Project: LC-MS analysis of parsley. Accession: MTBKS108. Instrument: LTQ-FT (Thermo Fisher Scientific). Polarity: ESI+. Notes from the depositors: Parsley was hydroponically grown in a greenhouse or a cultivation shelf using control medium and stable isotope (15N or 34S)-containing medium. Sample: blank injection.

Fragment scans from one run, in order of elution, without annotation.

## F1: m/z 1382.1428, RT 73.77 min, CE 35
Strong, over 30%: 577.152. Medium, 10 to 30%: 1335.374 1353.985.

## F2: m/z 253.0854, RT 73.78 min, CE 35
Strong, over 30%: 151.018 152.034 237.228 239.181. Medium, 10 to 30%: 130.012 152.977 180.185 197.926 240.025. Weak, up to 10%: 95.085 104.134 129.021 156.156 195.042 196.841 209.075 210.931 219.124 226.218 236.222.

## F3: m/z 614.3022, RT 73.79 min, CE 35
Strong, over 30%: 567.830 595.635 596.426 597.203. Medium, 10 to 30%: 497.787 500.390 568.802 577.786 599.418. Weak, up to 10%: 193.149 230.009 282.156 305.250 355.282 367.253 380.240 381.382 395.286 403.297 409.068 419.394 431.498 432.744 456.785 462.765 464.184 473.572 478.520 545.401 553.590 570.777 579.226 582.747 586.537 593.366 606.357.

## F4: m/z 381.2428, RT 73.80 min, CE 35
Strong, over 30%: 363.215. Weak, up to 10%: 340.061.

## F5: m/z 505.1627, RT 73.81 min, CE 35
Strong, over 30%: 487.432. Medium, 10 to 30%: 251.004 278.183 282.901 290.188 291.250 310.344 349.330 378.277 379.199 417.221 442.385 445.135 447.224 455.403 469.391 475.871 477.525 482.741 488.304. Weak, up to 10%: 211.089 219.221 220.113 243.829 253.253 254.140 255.221 264.817 267.022 313.252 384.041 389.359 426.669 459.202 460.082 495.848.

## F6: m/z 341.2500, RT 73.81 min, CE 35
Strong, over 30%: 323.265 324.305. Weak, up to 10%: 135.050 247.271.

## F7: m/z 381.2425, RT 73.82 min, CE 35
Strong, over 30%: 363.223. Weak, up to 10%: 371.364.

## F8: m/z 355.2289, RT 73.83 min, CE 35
Strong, over 30%: 337.290. Weak, up to 10%: 261.269 266.980 314.148 331.070 331.988.

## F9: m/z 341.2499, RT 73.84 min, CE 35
Strong, over 30%: 323.299 324.342. Weak, up to 10%: 135.117 149.126 247.311.

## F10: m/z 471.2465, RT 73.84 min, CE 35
Strong, over 30%: 218.033 430.073. Medium, 10 to 30%: 176.942 447.762 453.228. Weak, up to 10%: 384.218 425.267 435.359 443.458 452.221.

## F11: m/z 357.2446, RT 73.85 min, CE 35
Strong, over 30%: 339.326. Weak, up to 10%: 245.234 263.193 315.831 321.345 328.386 340.393.

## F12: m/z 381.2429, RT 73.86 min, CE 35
Strong, over 30%: 363.290. Medium, 10 to 30%: 362.420. Weak, up to 10%: 371.241.

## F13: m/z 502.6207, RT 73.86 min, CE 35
Strong, over 30%: 484.365 485.312. Medium, 10 to 30%: 179.098 315.305 342.082 383.305 425.356 443.480 456.036 460.308 465.966 488.021 489.310. Weak, up to 10%: 172.889 179.988 324.361 338.116 349.205 353.098 366.207 422.960 429.299 457.111 457.810 459.188 467.545 470.173 471.143 472.554 475.029 479.071 480.036 486.513 487.146.

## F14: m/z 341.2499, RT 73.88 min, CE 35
Strong, over 30%: 323.264 324.306. Weak, up to 10%: 135.005.

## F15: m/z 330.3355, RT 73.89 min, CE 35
Strong, over 30%: 312.350. Weak, up to 10%: 106.103.

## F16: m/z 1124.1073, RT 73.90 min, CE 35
Strong, over 30%: 544.270 1087.546 1102.817 1106.402. Medium, 10 to 30%: 555.839 879.901 990.962 1082.880. Weak, up to 10%: 1079.686 1088.300.

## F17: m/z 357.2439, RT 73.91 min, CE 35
Strong, over 30%: 339.331. Weak, up to 10%: 263.236 315.728 321.353 348.356.

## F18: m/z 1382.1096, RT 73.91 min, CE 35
Strong, over 30%: 1350.960. Medium, 10 to 30%: 997.487 1334.308 1338.110. Weak, up to 10%: 1125.916 1184.127.

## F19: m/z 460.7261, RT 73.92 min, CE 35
Strong, over 30%: 414.296 425.093 442.224 443.315. Medium, 10 to 30%: 352.783 379.463 397.317 415.278 415.974 419.157 420.368 451.681. Weak, up to 10%: 285.112 321.303 331.936 337.365 363.278 365.860 382.340 386.030 389.249 401.172 403.324 410.861 432.398.

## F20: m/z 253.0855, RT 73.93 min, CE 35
Strong, over 30%: 151.033. Medium, 10 to 30%: 225.098 238.129. Weak, up to 10%: 129.035 152.088 168.207.

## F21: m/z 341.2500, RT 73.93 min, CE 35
Strong, over 30%: 323.265. Weak, up to 10%: 135.050.

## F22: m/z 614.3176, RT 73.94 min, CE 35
Strong, over 30%: 595.453 596.333. Medium, 10 to 30%: 287.161 331.169 461.246 505.069 521.085 539.401 541.110 552.418 559.261 561.277 567.715 578.139 581.674 583.699 591.415 593.194 594.490 597.396 605.876. Weak, up to 10%: 181.150 241.247 265.126 321.383 351.280 405.198 413.414 458.469 500.017 501.826 568.873 571.783 577.026 593.857 598.665.

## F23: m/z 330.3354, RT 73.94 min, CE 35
Strong, over 30%: 312.354. Weak, up to 10%: 106.063.

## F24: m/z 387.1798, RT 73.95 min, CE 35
Strong, over 30%: 368.361 369.248. Medium, 10 to 30%: 118.995 127.063 263.079 281.151 326.397 358.842 373.736. Weak, up to 10%: 132.011 145.079 203.164 223.144 247.134 255.207 265.267 299.193 325.347 327.403 337.137 345.680 351.164 370.001 371.200 377.289 378.449.

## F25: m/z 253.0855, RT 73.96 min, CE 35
Strong, over 30%: 150.996. Medium, 10 to 30%: 129.032 238.078. Weak, up to 10%: 152.032 197.100 225.140 235.229.

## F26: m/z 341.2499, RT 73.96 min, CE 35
Strong, over 30%: 323.229. Weak, up to 10%: 247.290.

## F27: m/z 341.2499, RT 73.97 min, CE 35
Strong, over 30%: 325.327. Weak, up to 10%: 307.262.

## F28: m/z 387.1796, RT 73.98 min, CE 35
Strong, over 30%: 263.107 265.032 281.048 369.263. Medium, 10 to 30%: 119.080 127.004 196.049 233.021 315.387 328.407 344.181 346.069 351.214 358.721 378.082. Weak, up to 10%: 117.915 121.042 137.014 145.035 157.172 173.131 175.111 181.193 185.171 191.180 198.089 214.980 230.255 239.168 245.160 255.174 271.175 337.176 343.278 359.375 377.381.

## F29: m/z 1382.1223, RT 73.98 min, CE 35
Strong, over 30%: 814.234 963.689 1115.559 1315.290 1322.155 1346.267 1349.703 1361.894.

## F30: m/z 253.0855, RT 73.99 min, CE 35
Strong, over 30%: 151.052. Medium, 10 to 30%: 225.174. Weak, up to 10%: 128.871 152.088 197.093 238.270.

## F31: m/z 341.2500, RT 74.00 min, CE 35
Strong, over 30%: 323.257. Weak, up to 10%: 135.037 247.213.

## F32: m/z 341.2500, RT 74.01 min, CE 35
Strong, over 30%: 325.297.

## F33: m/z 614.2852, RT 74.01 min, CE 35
Strong, over 30%: 595.380 596.314 597.304. Medium, 10 to 30%: 306.314 375.101 391.254 469.150 550.741 554.796 571.553 572.951 577.383 580.256 581.426 588.862. Weak, up to 10%: 219.188 265.005 295.306 326.707 327.948 366.239 367.214 405.432 423.335 430.397 439.838 441.428 470.321 487.264 526.709 532.550 536.588 546.959 567.655 578.378 582.795.

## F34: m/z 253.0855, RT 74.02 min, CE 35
Strong, over 30%: 151.045. Medium, 10 to 30%: 129.030 151.956 225.178 238.016. Weak, up to 10%: 197.117 239.076.

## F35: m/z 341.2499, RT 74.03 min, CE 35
Strong, over 30%: 325.326. Weak, up to 10%: 314.391.

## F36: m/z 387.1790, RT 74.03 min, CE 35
Strong, over 30%: 118.999 263.194 281.120 341.399 369.255. Medium, 10 to 30%: 127.018 232.918 245.092 265.141 299.310 329.373 346.064 355.326 370.161 378.718. Weak, up to 10%: 129.080 137.049 145.090 175.137 185.199 194.856 214.120 226.167 232.210 267.173 275.076 279.195 292.108 305.198 327.386 331.209 342.390 345.099 346.938 359.296 377.752.

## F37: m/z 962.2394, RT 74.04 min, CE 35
Strong, over 30%: 527.569 655.303 697.743 747.588 756.555 800.522 834.405 906.463 915.495 925.306 940.589 943.185 943.856 944.599 959.576. Medium, 10 to 30%: 288.222 449.366 653.228 705.203 714.559 762.745 775.291 778.021 803.431 820.369 884.587 912.744 921.328 955.445. Weak, up to 10%: 344.425 637.526 945.884.

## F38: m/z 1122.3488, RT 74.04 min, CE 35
Strong, over 30%: 878.170 990.096. Medium, 10 to 30%: 778.088 890.186 970.048. Weak, up to 10%: 667.280 678.358 766.255 767.057 779.109 790.060 878.992 891.152 991.285 1008.271 1087.921.

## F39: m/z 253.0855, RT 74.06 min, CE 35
Strong, over 30%: 151.069. Medium, 10 to 30%: 129.107 238.136. Weak, up to 10%: 152.018 197.097 225.117.

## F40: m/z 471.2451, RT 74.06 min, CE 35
Strong, over 30%: 217.984 430.106. Medium, 10 to 30%: 425.365 446.978 447.902 453.396. Weak, up to 10%: 176.904 383.809.
